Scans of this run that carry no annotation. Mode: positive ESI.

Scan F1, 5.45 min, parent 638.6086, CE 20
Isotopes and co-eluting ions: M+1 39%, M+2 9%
262.2496, 289
280.2589, 389
298.2759, 384
339.2862, 687
572.5666, 409
602.5681, 520
620.5865, 999
620.6146, 461
621.6036, 559
638.6136, 836

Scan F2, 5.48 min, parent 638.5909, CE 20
280.2678, 112
339.2817, 999
339.2937, 493
340.2985, 82
603.5370, 261
603.5538, 103
604.5403, 161
605.2676, 76
620.6021, 261
621.5876, 278

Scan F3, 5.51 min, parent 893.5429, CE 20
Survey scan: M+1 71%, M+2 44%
555.2235, 723
556.2313, 391
557.1991, 106
557.2311, 106
614.2377, 999
615.2435, 950
616.2169, 113
616.2464, 460
617.2441, 159
893.5452, 190

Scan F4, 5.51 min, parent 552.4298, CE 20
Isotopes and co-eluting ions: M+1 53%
119.0842, 843
121.0995, 968
143.0892, 739
157.0929, 745
171.1140, 931
173.1299, 999
175.1473, 799
197.1266, 784
211.1455, 983
460.3539, 833

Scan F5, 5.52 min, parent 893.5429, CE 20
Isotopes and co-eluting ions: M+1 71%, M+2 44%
481.1868, 42
555.2238, 691
556.2276, 390
557.2277, 145
614.2384, 967
615.2418, 999
616.2441, 445
617.2474, 136
893.5463, 182

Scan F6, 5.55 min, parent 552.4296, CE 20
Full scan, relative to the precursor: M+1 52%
109.0979, 822
119.0823, 999
121.1054, 600
171.1174, 944
173.1213, 856
211.1416, 698
221.1374, 647
291.1948, 688
383.0503, 573
460.3774, 973

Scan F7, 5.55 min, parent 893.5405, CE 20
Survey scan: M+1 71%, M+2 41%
481.1848, 82
482.1876, 33
555.2231, 696
556.2264, 330
557.2286, 136
614.2360, 999
615.2430, 890
616.2415, 497
617.2435, 140
893.5458, 192

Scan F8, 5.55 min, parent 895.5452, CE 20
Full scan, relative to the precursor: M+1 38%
555.2265, 463
556.2260, 533
557.1990, 77
557.2239, 286
558.2241, 105
614.2383, 514
615.2404, 999
616.2421, 810
617.2431, 333
895.5425, 124

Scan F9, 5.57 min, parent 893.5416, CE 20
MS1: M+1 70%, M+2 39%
481.1872, 56
555.2232, 648
556.2256, 340
557.2266, 147
614.2353, 999
615.2421, 966
616.2444, 489
617.2473, 129
893.5460, 199

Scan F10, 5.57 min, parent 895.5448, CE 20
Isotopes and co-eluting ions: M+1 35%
555.2232, 346
556.2267, 504
557.2235, 333
558.2280, 58
614.2362, 524
615.2411, 999
616.2435, 737
617.2437, 343
618.2513, 94
895.5493, 120

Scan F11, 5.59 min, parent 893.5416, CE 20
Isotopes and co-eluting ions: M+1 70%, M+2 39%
481.1855, 42
482.1908, 34
555.2238, 588
556.2259, 322
557.2220, 158
614.2359, 999
615.2407, 873
616.2422, 470
617.2373, 102
893.5454, 195

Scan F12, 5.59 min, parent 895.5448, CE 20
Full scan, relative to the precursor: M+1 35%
555.2228, 380
556.2270, 624
557.2228, 318
558.2216, 85
614.2346, 363
615.2421, 999
616.2408, 801
617.2451, 351
618.2545, 46
895.5436, 121

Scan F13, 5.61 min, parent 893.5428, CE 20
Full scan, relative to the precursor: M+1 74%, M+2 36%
481.1767, 73
555.2202, 639
556.2256, 344
557.2283, 73
614.2347, 999
615.2416, 837
616.2172, 110
616.2436, 392
617.2333, 149
893.5424, 212

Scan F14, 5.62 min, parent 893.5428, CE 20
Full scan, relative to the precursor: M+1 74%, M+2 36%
481.1847, 63
555.2265, 680
556.2072, 109
556.2311, 324
557.2250, 130
614.2385, 999
615.2399, 875
616.2448, 457
617.2418, 85
893.5446, 241

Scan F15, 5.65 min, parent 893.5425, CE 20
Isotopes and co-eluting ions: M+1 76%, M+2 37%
555.2278, 591
556.2241, 267
557.2110, 159
557.2335, 195
614.2018, 114
614.2407, 999
615.2416, 762
615.2709, 220
616.2424, 693
617.2455, 100

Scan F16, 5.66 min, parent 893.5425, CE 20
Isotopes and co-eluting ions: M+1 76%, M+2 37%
555.2080, 239
555.2363, 999
556.2182, 532
614.2115, 242
614.2390, 873
615.2479, 894
615.2717, 255
616.2319, 216
616.2640, 233
893.5430, 288

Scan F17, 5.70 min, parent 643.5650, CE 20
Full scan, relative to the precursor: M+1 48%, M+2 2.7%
151.0746, 999
152.0746, 69
152.0833, 65
177.0908, 88
191.0966, 79
191.1114, 509
205.1257, 116
415.3552, 58
432.3547, 91
643.5555, 71

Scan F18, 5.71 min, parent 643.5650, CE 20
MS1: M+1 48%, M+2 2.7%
151.0768, 999
152.0750, 167
153.0813, 81
175.1168, 95
177.0870, 42
177.0977, 85
191.1050, 805
192.1108, 136
205.1231, 263
415.3663, 89

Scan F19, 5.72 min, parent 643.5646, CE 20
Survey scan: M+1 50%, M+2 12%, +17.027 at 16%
151.0760, 999
177.0863, 49
189.1268, 38
191.1068, 422
205.1216, 112
398.3493, 52
415.3493, 142
627.5714, 50
643.5584, 247

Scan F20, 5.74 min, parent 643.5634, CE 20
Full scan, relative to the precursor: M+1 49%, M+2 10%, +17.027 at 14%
151.0735, 999
151.0829, 174
163.1189, 40
177.0898, 62
177.1007, 41
191.1066, 329
205.1212, 172
229.2214, 127
432.3595, 49
643.5613, 50

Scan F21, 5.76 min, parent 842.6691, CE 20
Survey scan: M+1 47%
124.9961, 90
147.1134, 77
161.1318, 126
184.0728, 999
201.1514, 83
383.3630, 702
383.3754, 300
384.3706, 200
409.2980, 97
659.6035, 137

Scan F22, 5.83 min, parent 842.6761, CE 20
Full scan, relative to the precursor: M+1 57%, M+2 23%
107.0830, 102
184.0726, 782
243.2090, 59
301.2778, 87
383.3690, 999
384.3681, 154
384.3836, 101
409.3756, 70
659.5898, 165
702.6234, 100

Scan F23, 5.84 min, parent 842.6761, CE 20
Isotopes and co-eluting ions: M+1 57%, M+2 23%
135.1200, 69
161.1363, 68
184.0731, 999
285.2676, 67
301.2979, 50
383.3633, 905
384.3701, 228
659.5991, 149
660.6058, 115
842.6719, 318

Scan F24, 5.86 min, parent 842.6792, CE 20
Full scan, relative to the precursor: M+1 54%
184.0744, 999
229.1946, 90
231.1941, 36
383.3670, 572
384.3600, 148
384.3830, 66
657.5888, 41
659.5970, 80
660.5756, 239
660.6082, 96

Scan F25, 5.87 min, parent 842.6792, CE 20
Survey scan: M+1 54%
109.0932, 142
136.1164, 55
184.0732, 999
185.0713, 70
383.3669, 579
384.3667, 143
572.1254, 48
659.5914, 90
680.6503, 49
842.6686, 301

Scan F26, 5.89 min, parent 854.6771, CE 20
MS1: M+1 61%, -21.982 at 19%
184.0737, 338
255.2074, 288
256.2136, 292
361.2791, 198
395.3605, 341
395.3841, 239
397.3640, 228
397.3867, 896
676.6599, 460
694.6649, 999

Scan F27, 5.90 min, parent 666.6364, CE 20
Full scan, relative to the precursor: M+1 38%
262.2538, 369
280.2649, 308
298.2657, 77
298.2799, 165
316.2894, 102
368.3942, 149
648.6254, 999
649.6318, 506
650.6252, 85
666.6339, 536

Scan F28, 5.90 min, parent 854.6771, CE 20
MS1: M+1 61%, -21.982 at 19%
147.1196, 95
161.1258, 49
184.0726, 96
315.3074, 54
395.3665, 142
397.3819, 999
398.3754, 186
407.2848, 57
676.6573, 70
694.6599, 94

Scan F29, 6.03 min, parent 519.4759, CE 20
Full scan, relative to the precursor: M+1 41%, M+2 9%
111.0104, 9
125.0570, 15
139.0401, 16
181.1268, 10
197.1189, 11
223.1264, 11
253.1768, 9
295.2245, 9
421.3683, 10
519.4753, 999

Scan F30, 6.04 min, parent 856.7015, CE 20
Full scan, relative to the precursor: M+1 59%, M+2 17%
119.0819, 75
135.1158, 106
184.0730, 405
189.1614, 77
215.1825, 76
397.3651, 260
397.3865, 999
398.3872, 364
425.2995, 85
695.6597, 85

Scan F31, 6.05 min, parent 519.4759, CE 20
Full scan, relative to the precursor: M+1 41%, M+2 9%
127.0458, 8
191.1047, 10
239.1649, 8
253.1844, 11
281.2039, 8
281.2132, 16
407.3449, 12
421.3738, 10
491.4591, 10
519.4750, 999

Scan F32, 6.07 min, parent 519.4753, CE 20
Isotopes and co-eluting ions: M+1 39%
123.0809, 9
139.0419, 12
181.0827, 6
209.1622, 7
225.1450, 14
281.2164, 8
337.2732, 12
365.3026, 31
379.3334, 16
519.4740, 999

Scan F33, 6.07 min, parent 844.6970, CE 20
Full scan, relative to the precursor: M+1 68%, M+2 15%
121.0958, 147
149.1287, 270
177.1676, 144
184.0680, 398
184.0755, 895
191.1770, 174
383.3723, 167
401.2942, 571
409.3773, 999
844.6866, 247

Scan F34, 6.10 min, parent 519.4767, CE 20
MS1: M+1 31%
164.1443, 20
253.1911, 13
265.1923, 16
267.1944, 18
283.9631, 16
308.7902, 14
309.2281, 18
407.3693, 24
421.3817, 13
519.4730, 999

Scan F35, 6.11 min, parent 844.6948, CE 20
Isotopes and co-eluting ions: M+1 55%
127.0367, 160
184.0734, 999
191.1803, 227
245.2214, 258
383.3645, 450
384.3798, 159
401.2890, 806
409.3759, 681
409.3946, 417
410.3843, 379

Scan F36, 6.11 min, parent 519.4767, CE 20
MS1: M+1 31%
109.1025, 531
111.0406, 531
139.0310, 977
147.1168, 531
239.1725, 531
240.1601, 977
253.1768, 552
281.0558, 999
393.3326, 638
395.3121, 531

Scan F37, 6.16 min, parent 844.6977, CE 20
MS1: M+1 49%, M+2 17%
184.0720, 425
184.0800, 551
191.1809, 299
203.1766, 282
383.3652, 342
401.2966, 728
402.2951, 291
409.3860, 999
410.3871, 372
659.6034, 392

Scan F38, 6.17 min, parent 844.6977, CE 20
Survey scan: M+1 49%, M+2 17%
163.1319, 139
177.1655, 221
184.0739, 999
271.2368, 172
383.3701, 183
384.3793, 161
401.2910, 757
409.3788, 726
409.3930, 262
410.3859, 173

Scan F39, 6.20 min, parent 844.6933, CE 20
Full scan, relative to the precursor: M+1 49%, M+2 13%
149.1217, 172
184.0722, 999
205.2001, 188
239.2348, 172
243.2031, 286
271.2332, 142
383.3752, 161
401.2950, 475
409.3830, 844
410.3870, 387

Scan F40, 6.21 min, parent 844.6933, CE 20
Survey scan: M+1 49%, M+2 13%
184.0732, 999
203.1913, 91
205.1942, 107
239.2263, 182
245.2215, 92
401.2874, 381
402.2849, 91
409.3829, 696
410.3849, 224
844.6874, 244

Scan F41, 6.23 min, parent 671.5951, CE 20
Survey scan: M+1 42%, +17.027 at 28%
150.0730, 49
151.0758, 999
152.0777, 125
177.0936, 85
191.1033, 612
192.1136, 97
205.1034, 97
205.1170, 137
205.1273, 169
415.3566, 130

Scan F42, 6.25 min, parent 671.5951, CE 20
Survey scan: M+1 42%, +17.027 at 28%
147.1042, 202
151.0748, 999
178.0931, 89
191.0993, 241
191.1101, 441
192.1133, 231
205.1222, 189
415.3475, 154
537.5181, 86
575.4971, 106

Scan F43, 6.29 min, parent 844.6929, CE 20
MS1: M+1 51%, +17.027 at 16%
177.1687, 159
184.0724, 398
401.2906, 999
409.3452, 269
409.3725, 539
409.3915, 528
410.3062, 144
702.6485, 726
703.6445, 278
844.6959, 176

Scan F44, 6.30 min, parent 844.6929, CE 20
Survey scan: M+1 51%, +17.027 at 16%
184.0686, 250
231.2155, 208
259.2360, 210
401.2856, 674
409.3587, 180
409.3850, 514
410.3774, 412
701.6434, 193
702.6516, 999
703.6292, 223

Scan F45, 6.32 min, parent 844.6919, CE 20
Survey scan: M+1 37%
184.0764, 626
239.2330, 503
401.2908, 626
402.2960, 237
409.2481, 402
409.3853, 999
410.3825, 222
659.5903, 233
702.6186, 306
702.6481, 506

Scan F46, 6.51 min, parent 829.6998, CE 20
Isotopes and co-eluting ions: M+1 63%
151.0708, 145
281.1219, 135
283.1342, 179
287.1266, 198
301.1354, 127
302.1311, 150
564.4187, 139
565.4300, 370
605.4627, 155
829.7048, 999

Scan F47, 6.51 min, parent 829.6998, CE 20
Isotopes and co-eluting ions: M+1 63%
285.1066, 114
285.1210, 129
552.4152, 190
563.4103, 191
565.4197, 386
566.4128, 228
605.4579, 316
606.4581, 121
801.6496, 164
829.7032, 999

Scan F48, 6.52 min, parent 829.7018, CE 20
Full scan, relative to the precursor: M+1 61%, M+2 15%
283.1280, 175
285.1167, 193
286.1187, 104
301.1451, 109
325.1485, 118
551.3975, 155
565.4212, 361
605.4686, 110
606.4427, 95
829.6949, 999

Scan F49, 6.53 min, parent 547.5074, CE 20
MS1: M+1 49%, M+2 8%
117.0734, 14
127.0400, 7
195.1032, 7
197.1178, 7
225.1480, 7
239.1633, 7
253.1843, 15
351.3067, 7
492.4595, 14
547.5065, 999

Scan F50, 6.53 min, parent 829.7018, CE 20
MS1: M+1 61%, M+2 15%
151.0774, 183
281.1197, 111
283.1241, 155
285.1143, 221
287.1243, 96
301.1353, 140
563.4092, 221
565.4218, 412
566.4201, 111
829.7068, 999

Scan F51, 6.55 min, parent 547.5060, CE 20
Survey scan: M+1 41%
111.0083, 9
127.0429, 6
139.0450, 12
211.1349, 5
225.1507, 6
239.1691, 6
239.1840, 7
267.1889, 10
295.2324, 7
547.5068, 999

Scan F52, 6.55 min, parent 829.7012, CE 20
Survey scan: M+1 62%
283.1326, 168
285.1146, 276
299.1273, 264
301.1397, 180
563.4094, 257
564.3885, 134
565.4350, 253
566.4333, 146
605.4470, 140
829.7033, 999

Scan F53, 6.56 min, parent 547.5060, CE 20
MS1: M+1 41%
111.0112, 11
139.0413, 8
211.1363, 11
253.1673, 8
253.1882, 8
267.1932, 9
281.2196, 9
295.2270, 10
537.7295, 7
547.5062, 999

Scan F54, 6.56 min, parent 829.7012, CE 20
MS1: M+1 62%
283.1415, 218
285.1161, 101
286.1193, 232
301.1495, 229
551.3976, 94
552.4039, 124
563.4105, 230
565.4249, 323
566.4203, 199
829.7014, 999

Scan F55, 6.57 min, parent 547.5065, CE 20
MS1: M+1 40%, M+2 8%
139.0428, 7
211.1370, 5
239.1660, 9
253.1765, 9
267.1971, 10
281.2094, 7
295.2276, 6
323.2586, 8
365.2993, 5
547.5055, 999

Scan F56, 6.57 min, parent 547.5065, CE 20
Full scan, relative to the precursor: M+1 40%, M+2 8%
127.0437, 8
139.0448, 10
211.1329, 9
223.1390, 6
225.1494, 9
253.1839, 11
267.1960, 7
281.2151, 10
309.2427, 8
547.5082, 999

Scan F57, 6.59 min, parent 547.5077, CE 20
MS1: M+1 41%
111.0086, 6
127.0424, 10
139.0423, 6
153.0902, 7
211.1330, 6
225.1468, 8
253.1828, 10
281.2149, 6
351.2831, 6
547.5053, 999

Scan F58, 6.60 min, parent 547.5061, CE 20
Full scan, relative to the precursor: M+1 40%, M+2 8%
139.0407, 13
197.1186, 12
209.1254, 6
211.1308, 10
211.1426, 10
239.1696, 14
281.2094, 11
295.2136, 10
547.5067, 999

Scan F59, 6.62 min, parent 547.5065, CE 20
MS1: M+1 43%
111.0808, 9
135.1201, 8
195.1049, 13
211.1296, 7
225.1532, 7
237.1588, 5
239.1673, 9
435.3730, 7
547.5089, 999

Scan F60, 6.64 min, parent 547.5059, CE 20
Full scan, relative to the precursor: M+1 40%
135.0754, 9
195.1044, 8
197.1196, 7
211.1374, 24
225.1451, 7
351.2834, 7
365.3117, 16
379.3197, 8
421.3645, 10
547.5060, 999

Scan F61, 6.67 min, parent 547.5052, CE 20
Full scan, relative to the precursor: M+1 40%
111.0144, 14
126.0322, 26
162.1222, 16
167.1086, 16
197.1154, 23
226.1355, 38
365.2981, 15
462.7542, 13
545.4881, 34
547.5118, 999

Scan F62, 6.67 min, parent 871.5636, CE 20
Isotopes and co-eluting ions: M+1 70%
184.0745, 505
533.2457, 280
533.2740, 119
534.2434, 178
593.2711, 484
594.2274, 84
594.2693, 120
687.6233, 101
688.6318, 85
871.5674, 999

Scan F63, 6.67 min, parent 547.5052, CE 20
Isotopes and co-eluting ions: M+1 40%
111.0803, 12
125.0989, 13
139.0543, 22
225.1409, 11
239.1567, 15
253.1803, 16
267.2033, 15
337.2812, 17
511.5266, 34
547.5115, 999

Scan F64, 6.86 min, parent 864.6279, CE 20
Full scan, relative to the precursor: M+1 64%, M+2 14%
216.0409, 101
232.0423, 104
264.0709, 999
266.0829, 688
267.0940, 125
320.1419, 109
468.2998, 120
549.3205, 110
830.6878, 282
864.6370, 260

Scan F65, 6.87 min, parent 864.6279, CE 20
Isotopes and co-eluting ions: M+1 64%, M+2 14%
123.1221, 122
137.1350, 142
253.1770, 224
264.0712, 999
266.0674, 336
266.0807, 465
266.0945, 375
267.0822, 388
320.1151, 322
864.6376, 311

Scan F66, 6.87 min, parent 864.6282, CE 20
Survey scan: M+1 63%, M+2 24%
123.1181, 90
206.0578, 113
264.0659, 565
264.0786, 147
265.0730, 143
266.0858, 999
267.0862, 139
456.2506, 213
830.6968, 179
864.6179, 403

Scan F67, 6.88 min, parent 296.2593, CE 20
111.1113, 615
281.0564, 999

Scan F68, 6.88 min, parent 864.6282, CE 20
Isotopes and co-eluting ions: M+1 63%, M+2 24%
121.1014, 99
123.1211, 94
137.1348, 82
175.1475, 80
232.0466, 157
234.0606, 92
264.0699, 999
265.0751, 157
266.0847, 865
267.0919, 155

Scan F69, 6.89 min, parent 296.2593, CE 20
121.0970, 999
206.2439, 462

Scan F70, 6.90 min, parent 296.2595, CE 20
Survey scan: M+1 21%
105.0692, 999
123.6071, 888
134.0965, 666
206.1120, 666

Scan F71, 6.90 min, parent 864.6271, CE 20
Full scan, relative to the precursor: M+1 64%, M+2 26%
135.1194, 72
204.0436, 55
232.0491, 83
264.0718, 952
266.0863, 999
267.0909, 77
388.1895, 51
830.6642, 50
830.7208, 118
864.6269, 381

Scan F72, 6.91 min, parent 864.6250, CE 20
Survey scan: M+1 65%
149.1325, 84
206.0680, 74
232.0433, 77
264.0693, 898
265.0756, 87
266.0851, 999
332.1367, 84
660.4271, 88
829.6853, 103
864.6373, 293

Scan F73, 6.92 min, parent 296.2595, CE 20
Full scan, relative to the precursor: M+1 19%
104.9679, 454
111.1092, 431
114.8611, 999
170.0452, 454
254.0410, 954

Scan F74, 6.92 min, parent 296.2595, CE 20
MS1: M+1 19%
289.7665, 999

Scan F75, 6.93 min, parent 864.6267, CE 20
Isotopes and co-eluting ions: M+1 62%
109.1027, 122
191.1799, 168
264.0678, 641
266.0872, 999
273.2537, 121
727.4750, 113
829.7211, 392
830.7003, 309
847.6998, 222
864.6382, 214

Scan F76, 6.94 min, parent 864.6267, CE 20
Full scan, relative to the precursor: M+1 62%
121.0994, 310
149.1308, 296
189.1593, 296
264.0689, 999
266.0778, 705
266.0898, 858
504.3278, 411
829.6927, 489
830.7103, 337
833.5796, 257

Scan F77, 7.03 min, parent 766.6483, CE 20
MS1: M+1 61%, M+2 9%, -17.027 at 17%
121.1014, 189
149.1350, 552
151.0744, 999
189.0874, 174
189.1672, 181
191.1026, 472
191.1132, 338
217.1177, 386
259.1834, 183
339.2254, 167

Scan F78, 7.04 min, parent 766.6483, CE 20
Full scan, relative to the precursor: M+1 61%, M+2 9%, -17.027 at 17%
109.0991, 265
121.0982, 257
137.1295, 238
149.1298, 256
151.0739, 847
163.1497, 237
177.1564, 213
189.0877, 207
191.0996, 261
269.2166, 999

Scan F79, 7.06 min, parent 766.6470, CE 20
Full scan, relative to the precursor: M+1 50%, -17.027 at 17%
123.1127, 215
149.1299, 614
151.0743, 999
179.1790, 219
189.0746, 388
189.0907, 379
189.1665, 222
191.1048, 873
217.1188, 354
244.1283, 583

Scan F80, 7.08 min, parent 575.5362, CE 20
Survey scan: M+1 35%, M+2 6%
139.0352, 28
163.1532, 14
195.1462, 16
198.0799, 29
257.1909, 33
281.2147, 23
319.3092, 13
337.2755, 16
365.3157, 13
575.5408, 999

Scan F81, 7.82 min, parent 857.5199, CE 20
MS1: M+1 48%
175.9727, 19
244.0425, 13
246.0389, 11
271.1674, 14
312.0097, 24
313.2758, 12
514.1992, 13
673.6631, 11
855.5076, 119
857.5226, 999

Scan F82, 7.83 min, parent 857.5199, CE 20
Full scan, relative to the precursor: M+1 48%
244.0354, 22
246.0353, 50
254.1121, 19
310.0055, 12
312.0009, 12
312.1050, 12
314.1069, 14
855.5091, 80
855.5508, 21
857.5212, 999

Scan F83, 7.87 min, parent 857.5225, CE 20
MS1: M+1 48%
244.0405, 8
246.0231, 11
246.0353, 9
312.0089, 15
312.0249, 10
313.0359, 14
378.0575, 12
855.5204, 153
855.5868, 14
857.5237, 999

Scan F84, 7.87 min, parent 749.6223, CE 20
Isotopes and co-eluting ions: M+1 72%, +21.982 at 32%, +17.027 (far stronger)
111.1128, 112
151.0629, 149
151.0725, 360
152.0844, 130
188.1506, 120
191.1028, 195
238.2216, 313
273.2534, 126
482.1805, 137
749.6162, 999

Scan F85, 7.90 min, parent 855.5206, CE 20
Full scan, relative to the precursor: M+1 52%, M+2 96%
175.1072, 18
244.0327, 49
246.0313, 20
310.0115, 32
312.0206, 12
314.0963, 18
391.1744, 14
407.1042, 12
839.4930, 18
855.5172, 999

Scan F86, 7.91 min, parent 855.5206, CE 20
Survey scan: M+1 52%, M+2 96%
177.9522, 30
244.0321, 61
246.0292, 54
310.0218, 40
312.1068, 28
314.1003, 69
379.1649, 17
517.2032, 16
819.3669, 52
855.5260, 999

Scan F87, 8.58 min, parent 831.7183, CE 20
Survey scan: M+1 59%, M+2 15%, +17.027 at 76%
151.0786, 484
283.1328, 230
287.1332, 236
301.1405, 439
415.3556, 999
416.3244, 304
416.3617, 595
565.4290, 293
566.4263, 230
831.7183, 930

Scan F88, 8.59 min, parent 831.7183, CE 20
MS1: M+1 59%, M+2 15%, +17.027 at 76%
151.0768, 596
191.1046, 232
283.1299, 206
286.1110, 222
301.1411, 372
415.3516, 999
416.3588, 382
565.4283, 512
566.4210, 209
831.7141, 842

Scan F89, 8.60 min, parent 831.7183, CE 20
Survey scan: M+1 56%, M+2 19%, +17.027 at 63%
151.0740, 338
151.0838, 355
281.1223, 240
283.1358, 499
287.1312, 353
415.3551, 999
416.3707, 218
565.4103, 643
566.4084, 251
567.4339, 332

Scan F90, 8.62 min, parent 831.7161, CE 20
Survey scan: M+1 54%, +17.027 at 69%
151.0649, 164
151.0769, 464
205.1251, 158
283.1317, 301
301.1427, 200
415.3571, 999
416.3579, 308
565.4321, 360
566.4042, 180
831.7208, 899

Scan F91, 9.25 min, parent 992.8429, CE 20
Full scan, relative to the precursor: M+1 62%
109.0954, 266
135.1159, 205
151.0778, 999
175.1469, 221
177.1649, 271
187.1510, 233
225.1484, 443
285.2727, 206
747.6021, 431
748.6150, 258

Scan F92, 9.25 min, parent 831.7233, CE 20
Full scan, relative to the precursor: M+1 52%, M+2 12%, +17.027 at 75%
151.0764, 926
177.0901, 138
191.1077, 335
205.1223, 265
400.3761, 136
415.3572, 999
416.3608, 372
431.3511, 158
813.4721, 158
831.7324, 523

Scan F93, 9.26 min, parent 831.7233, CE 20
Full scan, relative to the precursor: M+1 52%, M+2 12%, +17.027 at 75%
151.0770, 999
177.0897, 194
191.1051, 145
205.1209, 261
415.3561, 912
416.3517, 198
416.3735, 120
431.3547, 293
565.4446, 165
831.7318, 619

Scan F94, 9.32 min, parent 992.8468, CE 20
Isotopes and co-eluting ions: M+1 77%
109.1009, 285
123.1138, 362
149.1339, 293
151.0723, 621
151.0812, 469
161.1190, 999
471.3209, 280
663.4924, 278
747.6090, 392
748.6102, 691

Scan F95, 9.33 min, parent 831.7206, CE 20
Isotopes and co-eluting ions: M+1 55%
151.0756, 769
152.0781, 101
165.0893, 105
177.0904, 120
191.1006, 105
191.1114, 112
205.1245, 279
415.3556, 999
416.3585, 301
831.7217, 436

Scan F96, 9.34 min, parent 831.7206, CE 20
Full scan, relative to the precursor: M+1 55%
151.0732, 993
165.0915, 100
177.0883, 173
191.1069, 278
205.1157, 200
205.1253, 142
415.3587, 999
416.3593, 358
431.3549, 126
831.7204, 395

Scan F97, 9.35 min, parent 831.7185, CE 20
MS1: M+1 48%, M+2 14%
135.0804, 104
151.0761, 999
177.0910, 318
191.1044, 254
205.1123, 145
205.1207, 138
415.3554, 963
416.3715, 478
431.3525, 282
831.7098, 543

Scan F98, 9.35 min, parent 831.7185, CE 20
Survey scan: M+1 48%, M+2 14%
151.0765, 999
177.0918, 194
191.1100, 268
205.1201, 171
415.3449, 286
415.3642, 754
416.3491, 133
416.3677, 366
431.3457, 130
831.7147, 410

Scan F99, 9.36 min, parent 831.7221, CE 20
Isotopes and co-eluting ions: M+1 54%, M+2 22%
151.0756, 847
165.0906, 110
177.0867, 212
191.1016, 143
191.1113, 271
205.1201, 246
415.3574, 999
416.3602, 273
431.3524, 148
831.7200, 517

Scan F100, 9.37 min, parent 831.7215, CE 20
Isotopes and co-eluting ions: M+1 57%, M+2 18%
151.0756, 756
152.0748, 139
175.1076, 130
177.0903, 118
205.1207, 169
206.1507, 176
415.3581, 999
416.3604, 278
431.3481, 170
831.7175, 331

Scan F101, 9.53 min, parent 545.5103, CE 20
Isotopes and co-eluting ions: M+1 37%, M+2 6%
109.0983, 380
135.1130, 738
161.1255, 385
175.1515, 476
189.1651, 342
191.1860, 419
203.1708, 528
259.2299, 333
299.2620, 509
545.5038, 999

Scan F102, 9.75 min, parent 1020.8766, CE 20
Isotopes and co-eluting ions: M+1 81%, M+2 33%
109.1003, 450
121.1025, 227
135.1150, 280
147.1160, 570
149.1374, 282
151.0768, 999
175.1480, 246
213.2681, 216
747.6193, 546
748.6055, 261

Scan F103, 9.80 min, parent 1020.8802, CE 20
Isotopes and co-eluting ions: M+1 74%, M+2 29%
109.0986, 260
135.1188, 225
151.0754, 999
163.1518, 283
175.1515, 201
187.1452, 176
253.1173, 174
747.6266, 185
748.6289, 228
1005.8444, 209

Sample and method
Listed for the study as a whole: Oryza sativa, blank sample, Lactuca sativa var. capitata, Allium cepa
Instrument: Waters Xevo G2 Q-Tof
Run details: growth med: soil (promix and vermiculite); tissue: leaf, stem; cultivar: Trevino; organism: Cichorium intybus
Title: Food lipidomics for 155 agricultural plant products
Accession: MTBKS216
